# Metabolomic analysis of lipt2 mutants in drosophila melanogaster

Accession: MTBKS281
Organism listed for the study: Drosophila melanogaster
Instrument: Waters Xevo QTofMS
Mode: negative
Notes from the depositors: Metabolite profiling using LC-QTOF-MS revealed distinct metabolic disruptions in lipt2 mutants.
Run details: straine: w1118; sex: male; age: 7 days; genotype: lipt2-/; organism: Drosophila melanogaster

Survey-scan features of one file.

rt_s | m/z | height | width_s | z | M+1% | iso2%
1183 | 102.960 | 1.5e1 | 11 | - | - | -
1183 | 120.929 | 1.0e1 | 4 | - | - | -
1183 | 128.958 | 9.9e0 | 6 | - | - | -
1184 | 219.045 | 5.1e0 | 5 | - | - | -
1184 | 314.730 | 4.1e0 | 6 | - | - | -
1184 | 182.072 | 5.1e0 | 4 | - | - | -
1184 | 349.960 | 3.0e0 | 8 | - | - | -
1185 | 134.943 | 1.5e1 | 4 | - | - | -
1185 | 182.839 | 6.1e0 | 7 | - | - | -
1186 | 254.966 | 5.1e0 | 6 | - | - | -
1186 | 402.832 | 5.1e0 | 4 | - | - | -
1186 | 179.846 | 4.1e0 | 4 | - | - | -
1186 | 192.953 | 1.8e1 | 8 | - | - | -
1186 | 220.918 | 4.9e0 | 13 | - | - | -
1187 | 291.981 | 1.0e1 | 6 | - | - | -
1187 | 268.797 | 4.1e0 | 8 | - | - | -
1188 | 249.978 | 1.6e1 | 17 | - | - | -
1188 | 202.096 | 4.1e0 | 6 | - | - | -
1188 | 231.973 | 6.6e0 | 6 | - | - | -
1188 | 298.998 | 6.1e0 | 5 | - | - | -
1189 | 196.876 | 5.8e0 | 8 | - | - | -
1189 | 532.728 | 2.0e0 | 6 | - | - | -
1190 | 120.925 | 6.1e0 | 5 | - | - | -
1190 | 288.878 | 4.1e0 | 6 | - | - | -
1190 | 166.859 | 4.1e0 | 5 | - | - | -
1191 | 134.941 | 2.1e1 | 6 | - | - | -
1191 | 142.017 | 6.1e0 | 7 | - | - | -
1191 | 868.587 | 2.0e0 | 5 | - | - | -
1191 | 158.989 | 1.7e1 | 5 | - | - | -
1191 | 118.970 | 9.1e0 | 8 | - | - | -
1192 | 94.922 | 1.0e1 | 3 | - | - | -
1192 | 168.842 | 7.6e0 | 7 | - | - | -
1192 | 178.936 | 7.1e0 | 8 | - | - | -
1192 | 201.885 | 4.1e0 | 6 | - | - | -
1193 | 238.992 | 8.1e0 | 4 | - | - | -
1194 | 204.905 | 3.0e0 | 5 | - | - | -
1195 | 144.870 | 3.9e0 | 4 | - | - | -
1195 | 118.967 | 1.5e1 | 17 | - | - | -
1195 | 105.022 | 3.0e0 | 4 | - | - | -
1196 | 74.944 | 3.0e0 | 4 | - | - | -
